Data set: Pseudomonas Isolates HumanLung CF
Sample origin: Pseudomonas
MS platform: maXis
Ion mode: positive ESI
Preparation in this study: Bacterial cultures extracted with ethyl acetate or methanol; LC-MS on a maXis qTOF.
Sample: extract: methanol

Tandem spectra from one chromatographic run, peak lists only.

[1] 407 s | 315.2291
47.9833, 352
107.0474, 240
107.8993, 251
146.0556, 335
147.0576, 251
163.1082, 262
170.0979, 262
174.9908, 357
175.0619, 619
188.0757, 430
189.0734, 497
202.0828, 234
214.9119, 262
222.7644, 285
226.9563, 234
228.2891, 285
237.9244, 285
245.0200, 245
272.2110, 268
272.8976, 245
275.9662, 279
280.7063, 313
295.9247, 279
296.3323, 675
297.3265, 335
312.2062, 279
313.2060, 999
313.3575, 932

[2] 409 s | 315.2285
97.1019, 221
120.0429, 221
140.1790, 203
151.0412, 199
161.0463, 240
168.0133, 221
170.0928, 226
171.1848, 221
174.0491, 402
175.0639, 999
187.0625, 199
211.0847, 199
211.2032, 321
214.9160, 231
227.0882, 208
228.9901, 235
234.8867, 271
256.0067, 235
257.8756, 221
258.7390, 199
270.9192, 240
294.7007, 231
296.2180, 212
296.3278, 443
297.8057, 212
304.9428, 221
313.2076, 759
313.3549, 727

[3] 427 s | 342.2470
129.0931, 541
135.0007, 435
146.0583, 541
146.0799, 494
162.0456, 529
175.0754, 564
176.0650, 294
181.0249, 470
186.0547, 458
188.0711, 646
196.1565, 482
200.0800, 588
210.8800, 588
216.0982, 870
241.1861, 611
255.0245, 611
255.1008, 470
267.1927, 423
274.0926, 741
276.9626, 541
281.2505, 470
304.2802, 611
317.9238, 482
322.3432, 435
328.2051, 482
340.2279, 764
340.3800, 999
340.6830, 541

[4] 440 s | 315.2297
102.0896, 344
102.8570, 280
116.9072, 320
144.8297, 408
149.0576, 439
156.0810, 312
162.0569, 671
166.1695, 320
174.0501, 280
175.0148, 304
175.0625, 455
176.0658, 447
186.0562, 296
188.0682, 663
188.0956, 360
189.0755, 383
198.0951, 328
268.2115, 336
272.2049, 336
274.8308, 408
288.1357, 344
296.3227, 296
297.3297, 280
311.1346, 296
313.0926, 288
313.2090, 479
313.3582, 999

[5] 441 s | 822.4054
134.9990, 82
177.1666, 70
206.1251, 73
267.2707, 71
298.1164, 77
418.9069, 79
451.2179, 89
487.8619, 75
508.0088, 66
575.5118, 57
576.5033, 113
577.5033, 79
585.5977, 79
665.4608, 73
695.4686, 84
711.8085, 89
720.3005, 63
729.2244, 75
731.6334, 86
737.8517, 82
765.7773, 71
772.8522, 100
779.9207, 64
803.9573, 98
819.5977, 89
820.3885, 191
820.5522, 57
822.3943, 999

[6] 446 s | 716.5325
93.0687, 92
137.1266, 82
225.9089, 80
226.9464, 82
246.9708, 92
266.2648, 92
309.8236, 80
311.2498, 134
314.9974, 88
339.2874, 99
430.8536, 105
462.8471, 92
480.3369, 95
533.3177, 76
557.4693, 118
566.9044, 82
575.5040, 999
576.5060, 397
577.5007, 147
592.8279, 95
600.3069, 90
633.2629, 94
634.5754, 80
643.2911, 95
654.7924, 88
669.7177, 82
694.0162, 76
713.4174, 113

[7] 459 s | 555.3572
96.0948, 608
156.9745, 621
158.9600, 621
177.0234, 783
209.0345, 553
211.1263, 999
212.1239, 553
239.1636, 594
299.1269, 594
353.0947, 567
383.1743, 648
406.1609, 810
409.0450, 810
409.2924, 918
411.2290, 580
418.8843, 553
431.2454, 635
461.7897, 553
505.5089, 702
516.3022, 756
534.3053, 689
539.2145, 608
551.3360, 729
552.3659, 553
552.4250, 675
553.0145, 621
553.2928, 716
553.3501, 743

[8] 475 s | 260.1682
123.0393, 132
128.0529, 108
146.0575, 156
146.8190, 101
147.0670, 159
156.9946, 112
162.0513, 95
163.1567, 128
167.9490, 97
175.0624, 999
176.0624, 167
178.8017, 106
181.0435, 103
186.0600, 117
187.0611, 92
188.0675, 279
189.0764, 90
203.7695, 139
213.9827, 97
222.2513, 141
230.9910, 119
235.8760, 110
240.8832, 92
242.2067, 119
254.7226, 139
257.7674, 119
258.1208, 123
258.1487, 306

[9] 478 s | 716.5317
65.9575, 70
97.1001, 75
125.1317, 75
135.1131, 70
137.1382, 78
163.1518, 84
164.0081, 129
177.1693, 132
226.9543, 89
237.2135, 76
270.9803, 73
280.2937, 70
529.5109, 86
549.4853, 135
573.4799, 76
575.5026, 999
575.7393, 92
576.5073, 338
576.5585, 72
577.5154, 642
577.5771, 75
578.5167, 209
579.5219, 193
712.5947, 70
713.4470, 79
714.5008, 120
714.5931, 72
716.5211, 384

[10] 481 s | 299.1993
113.0945, 643
127.1473, 678
129.1383, 839
142.8705, 767
147.8552, 946
149.1305, 732
153.0903, 732
167.1405, 821
177.1190, 732
178.1639, 803
184.8868, 749
185.1543, 732
186.1605, 678
192.1753, 910
217.0264, 643
220.2095, 803
221.2234, 749
238.2296, 732
239.2372, 803
245.2198, 999
259.2103, 839
275.2500, 821
281.2438, 767
284.8053, 660
292.8734, 821
297.0984, 963
297.1314, 714
297.2395, 607

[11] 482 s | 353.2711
134.9128, 51
142.9919, 66
146.0559, 59
156.9099, 50
171.9748, 51
186.0845, 45
207.0260, 51
214.9823, 54
216.9267, 44
224.7828, 45
253.1469, 50
259.1366, 64
266.9943, 50
267.3098, 46
268.9747, 47
271.9425, 52
290.9119, 59
293.1800, 51
295.1626, 46
297.1794, 56
299.1927, 51
308.1335, 66
313.1455, 61
314.2238, 105
338.3440, 86
350.2372, 50
351.2864, 126
353.2664, 999

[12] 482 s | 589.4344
173.0803, 102
207.9001, 78
265.1477, 92
304.2593, 80
310.1669, 90
311.1944, 88
337.0920, 88
337.8706, 90
406.9278, 88
425.6738, 94
440.7264, 84
456.8737, 70
476.8286, 90
491.1813, 92
525.2778, 56
573.3940, 94
574.4056, 80
586.5902, 72
589.4285, 999

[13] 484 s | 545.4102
135.0044, 171
140.0639, 75
173.0070, 74
180.0838, 64
197.8824, 64
215.0553, 64
226.9433, 77
234.1894, 66
262.1367, 64
271.9851, 85
276.8235, 64
283.2662, 77
322.2453, 79
327.2038, 94
340.8101, 74
378.3336, 72
411.7544, 74
417.1294, 72
432.8134, 64
488.8470, 74
529.3735, 68
529.7352, 72
541.8290, 66
543.4327, 77
545.4022, 999

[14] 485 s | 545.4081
103.0367, 65
133.0842, 62
134.0983, 69
135.0054, 75
176.0271, 62
176.1011, 56
204.0652, 63
227.2057, 51
233.1857, 66
251.1313, 69
265.1306, 54
270.9853, 72
271.0705, 66
280.9870, 57
308.9627, 60
320.8503, 57
341.1115, 54
349.1248, 65
350.1256, 60
394.9247, 56
401.2644, 56
408.9211, 51
433.0951, 63
498.4970, 90
499.8090, 84
542.3665, 57
545.4019, 999

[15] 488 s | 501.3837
147.9786, 676
158.9652, 735
177.1110, 573
210.9637, 573
214.9793, 632
307.1292, 617
317.8917, 882
333.1509, 794
350.2482, 573
369.0526, 588
374.0849, 647
378.2406, 705
400.3486, 456
422.2814, 661
435.1707, 999
457.2904, 514
488.7544, 632
498.3684, 647
499.3594, 588

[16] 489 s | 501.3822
130.0350, 629
159.0052, 564
176.9599, 790
178.9722, 596
191.0375, 870
192.9508, 741
197.9913, 580
244.8457, 790
300.1912, 967
377.1111, 725
387.7487, 758
402.9474, 661
407.2805, 564
424.0615, 580
440.3124, 758
446.8537, 725
458.9679, 935
482.7507, 629
487.3430, 725
496.8145, 999
499.2478, 580
499.2859, 596

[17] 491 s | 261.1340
130.0623, 223
146.0663, 319
146.8503, 234
147.0679, 287
152.8563, 324
158.0708, 197
162.0606, 276
164.9048, 186
167.9051, 202
174.0605, 276
175.0628, 999
176.0701, 367
179.8514, 276
188.0668, 468
189.0408, 234
191.2026, 223
202.0038, 197
204.1416, 308
208.1352, 213
221.0752, 298
227.1034, 282
227.1754, 239
251.2729, 308
257.1703, 218
259.0776, 425
259.1075, 207
259.1523, 420

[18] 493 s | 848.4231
133.9830, 258
167.9929, 340
269.9969, 251
288.9198, 258
368.2008, 333
420.9414, 251
436.2059, 245
473.0301, 354
491.2958, 251
529.7808, 238
559.8958, 238
607.2343, 251
643.1294, 306
648.1648, 367
660.3688, 401
662.6409, 381
683.1406, 245
687.0830, 245
723.5027, 238
727.3879, 265
757.7652, 272
762.5048, 238
801.8939, 279
821.6439, 265
844.2162, 245
844.5086, 218
846.4020, 999

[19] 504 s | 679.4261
216.9208, 480
247.2053, 613
270.9655, 520
271.2898, 999
292.1518, 586
301.1782, 493
324.1875, 466
325.2667, 586
338.9612, 599
366.9267, 480
406.9474, 560
448.2853, 493
472.9046, 613
477.0674, 533
487.2776, 466
496.2608, 493
501.3800, 533
519.1822, 533
522.3742, 520
540.8890, 480
547.3123, 493
644.6995, 546
650.4158, 493
651.4006, 706
661.4736, 733
662.1749, 466
675.1710, 679
677.4974, 506

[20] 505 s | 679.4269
129.9898, 63
135.0082, 61
149.0964, 55
226.9549, 49
270.9785, 70
288.9164, 49
298.9138, 76
317.1365, 55
338.9611, 53
382.8282, 64
401.2401, 48
408.9127, 48
430.9112, 48
466.9136, 56
472.9001, 50
474.9402, 72
481.2877, 72
511.8322, 61
519.1175, 55
535.4698, 53
546.3304, 61
567.4821, 61
583.7453, 68
598.3095, 53
608.8041, 60
612.3094, 55
663.4486, 52
679.4179, 999

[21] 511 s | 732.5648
125.0003, 57
125.0382, 65
155.1032, 60
184.0720, 999
185.0752, 120
186.1116, 51
247.0427, 54
270.9771, 52
293.2071, 50
371.1043, 66
396.9317, 50
405.1796, 46
430.9151, 75
459.8896, 48
463.3051, 50
480.2444, 65
564.5051, 56
577.5369, 48
590.1229, 49
591.5262, 82
597.3271, 54
623.3133, 48
628.7695, 49
669.7830, 52
707.5524, 58
724.8575, 48
728.4625, 59
729.4742, 63

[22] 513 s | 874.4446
190.9745, 795
215.0815, 647
226.9567, 925
265.9550, 703
270.9717, 721
456.2402, 777
458.9258, 777
480.2452, 999
504.2936, 814
505.0624, 684
553.4973, 944
575.4969, 777
598.8939, 666
604.1642, 851
617.4952, 814
677.1320, 740
684.8111, 777
685.4152, 832
736.4636, 758
748.9893, 795
762.9390, 666
792.4396, 832
806.4813, 777
829.8084, 777
872.4214, 610

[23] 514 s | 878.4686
129.9854, 60
198.9728, 63
218.1036, 63
226.9539, 63
265.9649, 64
270.9789, 57
305.1764, 70
314.9933, 73
422.9240, 86
430.9117, 64
467.0991, 60
542.9229, 67
560.8995, 72
615.5146, 58
670.6092, 67
675.3423, 58
727.8986, 67
741.8579, 73
743.1205, 63
762.5365, 69
779.3437, 60
807.6689, 60
863.5602, 60
874.4436, 73
875.4168, 63
876.0119, 73
876.4525, 211
878.4588, 999

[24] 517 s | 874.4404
135.0168, 841
175.0332, 666
222.0111, 999
226.9507, 754
238.9018, 631
269.8334, 929
270.9655, 806
289.1600, 701
318.1401, 666
326.0171, 789
354.8957, 614
392.8118, 789
466.8450, 789
477.3152, 631
489.1328, 771
492.2356, 736
564.2402, 754
588.8088, 684
649.9085, 648
736.4785, 631
741.0872, 614
746.4266, 718
751.8342, 614
758.7130, 771
762.4663, 614
763.5270, 894
779.8929, 736
816.4848, 736

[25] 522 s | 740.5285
111.0806, 37
120.9635, 58
164.0084, 179
165.0148, 45
167.9903, 37
194.9990, 82
239.2349, 65
373.2615, 36
391.0551, 39
413.1968, 63
415.2164, 71
416.2357, 36
460.3462, 37
482.2530, 53
485.4829, 37
575.5096, 78
577.5201, 74
578.5104, 67
580.5723, 37
597.4879, 41
599.5109, 57
603.5276, 58
638.2946, 38
736.9981, 39
737.2250, 37
737.4803, 54
738.5048, 263
740.5190, 999

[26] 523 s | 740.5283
109.0974, 125
120.9667, 240
145.9992, 125
164.0091, 479
230.9366, 139
316.2231, 117
415.2301, 122
441.2903, 122
443.2696, 115
449.1958, 192
459.2544, 173
487.3304, 113
511.5308, 139
575.4990, 240
577.5161, 438
578.5215, 170
597.4847, 132
598.4842, 189
599.5001, 604
600.4979, 175
603.5270, 168
723.7650, 127
725.0931, 113
736.4810, 148
737.3871, 148
737.4786, 160
738.4998, 999
739.0128, 187

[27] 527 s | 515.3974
135.0031, 93
147.0749, 101
164.0120, 73
226.9572, 83
242.9166, 75
268.9585, 77
312.9767, 71
320.1843, 95
354.3303, 87
378.7505, 71
404.7915, 71
405.0402, 97
450.9901, 81
463.2534, 61
470.3557, 85
470.9038, 85
473.0045, 79
484.8742, 79
485.2949, 79
489.1289, 73
510.2405, 75
511.3064, 55
513.3431, 107
515.3915, 999

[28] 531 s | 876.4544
195.0461, 61
205.0496, 59
209.0376, 54
217.1006, 115
226.9472, 49
327.1101, 50
390.3392, 62
428.9433, 64
489.2780, 47
549.5021, 57
568.3973, 49
577.5271, 47
626.2922, 53
643.1141, 52
673.8687, 49
688.2881, 54
720.6689, 63
736.5136, 49
736.5983, 49
763.5123, 52
791.4706, 80
805.9894, 55
829.0460, 48
852.5148, 63
872.3694, 62
873.5608, 64
874.4504, 142
876.4460, 999

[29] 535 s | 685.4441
133.9877, 43
163.1492, 37
206.1509, 39
250.1735, 32
251.1817, 40
282.2691, 33
283.2628, 30
301.2053, 31
302.2031, 30
362.3184, 35
379.3289, 32
415.3392, 35
429.2692, 40
525.1201, 32
533.4786, 30
534.8214, 31
541.9494, 35
549.4831, 101
550.4776, 39
550.8745, 31
569.0382, 40
574.3855, 33
575.5257, 33
609.4183, 35
665.4707, 26
682.4235, 31
683.4260, 240
685.4343, 999

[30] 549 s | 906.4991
53.9029, 90
134.9984, 82
158.9653, 207
221.9342, 82
226.9520, 203
242.9197, 90
270.9788, 96
293.0233, 84
309.9848, 79
348.1998, 75
395.8979, 79
474.9320, 75
498.9012, 77
634.8663, 115
708.8447, 79
766.4938, 73
770.8628, 94
779.2602, 82
785.5658, 94
797.3204, 73
816.4001, 79
830.5312, 109
902.4571, 121
903.4545, 420
903.5593, 148
904.4625, 372
904.5667, 163
906.4917, 999

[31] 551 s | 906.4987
138.1211, 80
164.0096, 84
226.9506, 87
247.1151, 91
265.9651, 73
270.9791, 113
272.2054, 73
281.8786, 80
298.9214, 93
424.8886, 80
432.8886, 78
456.2877, 76
463.2117, 98
551.8237, 111
553.2501, 76
673.4363, 89
734.4630, 76
764.5239, 89
823.5571, 95
902.4609, 100
903.4578, 120
903.5653, 206
903.7417, 73
904.1605, 82
904.4744, 399
904.5616, 118
904.7230, 124
906.4928, 999

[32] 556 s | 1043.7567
135.0008, 65
262.9205, 62
285.3466, 63
313.1566, 70
330.8640, 60
337.1656, 82
362.9312, 63
378.2955, 65
381.2921, 67
382.3075, 86
385.2465, 76
437.1880, 65
467.3275, 62
539.2625, 92
589.4474, 65
685.4338, 999
686.4355, 609
687.4461, 114
688.4445, 84
696.4621, 62
710.1600, 60
724.5052, 67
736.5027, 60
754.5459, 73
756.4363, 73
773.5231, 68
864.6313, 78
1043.7506, 65

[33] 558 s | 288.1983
106.8832, 218
131.9369, 156
144.0993, 156
145.1007, 142
146.0610, 142
154.0719, 138
162.0509, 211
174.0544, 167
175.0625, 996
176.0657, 284
178.0765, 160
186.0519, 618
187.0543, 156
188.0697, 262
189.0759, 185
199.0600, 153
202.0864, 316
202.1599, 156
224.1304, 200
231.1639, 138
246.7962, 156
253.7777, 145
269.9517, 149
271.2380, 163
273.2166, 276
286.1404, 174
286.1805, 999
286.2683, 153

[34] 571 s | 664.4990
110.1037, 90
129.9832, 84
212.2110, 86
215.1431, 125
216.9211, 86
226.9543, 100
251.0496, 84
259.9062, 117
285.2430, 113
307.1088, 82
313.2712, 103
385.1409, 98
392.9347, 92
423.2394, 105
439.2040, 209
484.8438, 84
495.2721, 203
497.2905, 144
521.9249, 96
523.4683, 999
523.5444, 105
524.3505, 105
524.4776, 312
576.4098, 105
607.3964, 100
609.9005, 92
629.9084, 105
661.4849, 94

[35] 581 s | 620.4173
105.0888, 88
111.1123, 71
134.9962, 79
147.0749, 92
202.9697, 73
206.1426, 90
210.1094, 85
226.9510, 100
355.0987, 90
358.2701, 100
364.2186, 85
392.7493, 71
450.1710, 98
451.2016, 153
486.8567, 75
507.2922, 85
551.3141, 118
553.4137, 90
554.9688, 73
569.3425, 79
570.7012, 71
609.4238, 71
617.3078, 79
617.4681, 116
617.9383, 90
618.4210, 59
620.4087, 999

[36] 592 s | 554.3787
155.1828, 77
227.1610, 71
270.2885, 66
299.3654, 88
311.2898, 68
342.6903, 68
381.2929, 84
388.4242, 65
417.2439, 84
421.8900, 74
447.9157, 62
477.8554, 69
518.3450, 66
542.8354, 74
543.3787, 74
543.8926, 63
543.9672, 66
550.8148, 66
551.0483, 83
551.3524, 445
551.4688, 68
551.5061, 72
551.6274, 98
551.8380, 71
551.8946, 151
552.3574, 263
552.4507, 74
554.3735, 999

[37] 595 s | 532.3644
117.0904, 72
144.0743, 94
177.1140, 66
188.1068, 65
200.9593, 69
254.1391, 69
313.0157, 62
351.7175, 60
357.3257, 63
358.2590, 75
370.6987, 94
395.2279, 157
395.7311, 86
424.3044, 69
430.9203, 72
433.1949, 63
464.8103, 81
510.8659, 69
521.3593, 63
521.8710, 80
522.3621, 68
528.8297, 68
529.3074, 94
529.3989, 115
529.8871, 217
530.3755, 95
530.8147, 68
532.3565, 999

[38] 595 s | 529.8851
129.9923, 448
144.0766, 489
175.0941, 416
175.1415, 593
177.1087, 656
227.2029, 458
239.2406, 427
257.1011, 437
270.9758, 416
320.1775, 416
322.9712, 416
337.2635, 416
338.9655, 416
362.9327, 458
364.1694, 416
375.0171, 468
393.8977, 500
407.2937, 406
427.5031, 468
455.2385, 406
485.3479, 510
506.7728, 416
515.3528, 479
519.3815, 614
521.3752, 624
521.8781, 645
527.3940, 999
528.2213, 427

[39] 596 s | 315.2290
132.0945, 349
137.8453, 407
144.9784, 369
146.0594, 495
155.0910, 495
163.1519, 349
167.1792, 417
171.0968, 407
174.9940, 466
175.0628, 427
176.0676, 815
188.0702, 417
190.0822, 369
207.2553, 369
211.1085, 679
213.0614, 417
233.0674, 359
245.0954, 398
246.8929, 417
296.3274, 999
300.1505, 495
302.9284, 436
313.1179, 369
313.1599, 505
313.2074, 718
313.2655, 369
313.3546, 582
313.3853, 495

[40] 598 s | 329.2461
68.9346, 105
135.0009, 78
170.1924, 87
175.0572, 76
235.8154, 80
248.9356, 84
267.2646, 86
280.0542, 113
285.1860, 80
285.2827, 154
286.2834, 146
289.1537, 87
289.2924, 68
290.9632, 70
300.0403, 80
304.2873, 54
315.9619, 68
324.3027, 72
326.3015, 97
327.0135, 68
327.1767, 89
327.2163, 68
327.3806, 76
329.2420, 999

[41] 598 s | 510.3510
56.9347, 305
135.0772, 333
166.0877, 446
188.1096, 439
227.1219, 333
243.1184, 297
254.1423, 326
259.8805, 326
292.2271, 439
307.2762, 340
313.8646, 290
327.2079, 588
358.2703, 290
373.2160, 439
441.2933, 531
443.4462, 326
454.2202, 382
469.3435, 368
475.3098, 354
499.3541, 354
499.8521, 397
500.3612, 453
507.1311, 312
507.2342, 354
507.3254, 999
507.8062, 340
507.8614, 305
508.3331, 744

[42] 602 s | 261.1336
110.9069, 24
122.8367, 27
125.8920, 35
126.8986, 26
128.0645, 29
130.0604, 23
146.0593, 58
173.1094, 24
175.0606, 137
176.0682, 38
186.8728, 33
186.9571, 24
188.0709, 39
190.0713, 24
201.9676, 25
208.8250, 29
239.2284, 38
254.8883, 24
258.1515, 26
259.0724, 24
259.1091, 21
261.1304, 999

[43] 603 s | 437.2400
132.1175, 68
165.0100, 79
211.1173, 77
244.1279, 77
303.6909, 74
320.8936, 104
323.1608, 63
329.2338, 72
336.9319, 63
371.9756, 79
383.6626, 84
414.2175, 70
434.2761, 61
437.2375, 999

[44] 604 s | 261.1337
46.9580, 33
108.0258, 31
109.0996, 29
110.1224, 29
114.1550, 31
131.0720, 37
132.9833, 28
174.0635, 33
175.0643, 76
176.0757, 35
177.8402, 35
180.9421, 28
188.0673, 29
197.1891, 27
208.1471, 34
214.0006, 27
218.9772, 30
226.8611, 29
235.2230, 45
242.2164, 33
243.7765, 35
245.1422, 35
259.0767, 51
259.1097, 72
259.2778, 37
261.1303, 999

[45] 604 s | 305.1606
56.9422, 438
175.0572, 483
191.0298, 730
208.0696, 415
284.1646, 460
287.0767, 472
303.1038, 999
303.1354, 573

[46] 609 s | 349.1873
103.9152, 741
160.1340, 655
218.1761, 999
243.8790, 706
267.7494, 930
315.8274, 844
319.2808, 689
329.0061, 620
347.1374, 448
347.1618, 930
347.2316, 827

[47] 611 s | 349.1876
101.0850, 80
148.0006, 74
150.0896, 86
158.9630, 67
160.1301, 73
207.2238, 55
217.8099, 58
219.1657, 80
238.0295, 54
254.7265, 60
260.7375, 64
261.9953, 70
273.9281, 55
312.0166, 88
330.3356, 98
345.3064, 55
347.0722, 55
347.1239, 61
349.1828, 999

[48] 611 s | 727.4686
144.9209, 84
151.1469, 93
158.9655, 100
164.0044, 100
184.0739, 293
184.8842, 84
199.0851, 104
219.9853, 89
255.0120, 131
265.9579, 102
334.3982, 111
448.2986, 100
473.2558, 93
517.4481, 87
554.7906, 93
604.4633, 91
629.3841, 89
644.1449, 87
657.3718, 169
662.7903, 89
685.4351, 129
686.4280, 93
687.4230, 89
706.4581, 87
706.5057, 89
723.9855, 93
724.4192, 93
727.4590, 999

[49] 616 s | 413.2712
130.0603, 41
275.9339, 48
295.2072, 59
301.1361, 128
334.0962, 58
356.7540, 73
397.2968, 50
410.2864, 54
411.3228, 46
413.2662, 999

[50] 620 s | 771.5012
110.9719, 187
150.9759, 161
158.9645, 202
177.0109, 172
184.0741, 213
195.0044, 363
197.9753, 221
226.9508, 999
269.0732, 176
276.1526, 198
287.1579, 213
325.0021, 165
339.1820, 198
355.0954, 187
362.9224, 393
414.3069, 183
430.9066, 251
432.7193, 183
498.8957, 247
506.6658, 180
566.8990, 206
620.4105, 187
634.8781, 172
655.9298, 168
701.4177, 180
768.5145, 195
769.4326, 191
769.4985, 299

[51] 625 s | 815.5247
136.1243, 647
176.9946, 477
203.0801, 477
226.9484, 886
256.9697, 579
268.9552, 738
269.9971, 477
283.2596, 568
341.2658, 500
360.8467, 602
362.9231, 647
427.2768, 704
446.3373, 579
462.1070, 534
472.8920, 511
474.9413, 511
483.3375, 556
497.3256, 488
521.8699, 511
542.9265, 851
575.4994, 999
576.6100, 477
577.5181, 545
610.9171, 795
778.5494, 556
794.8503, 488
795.4843, 522
797.9666, 579
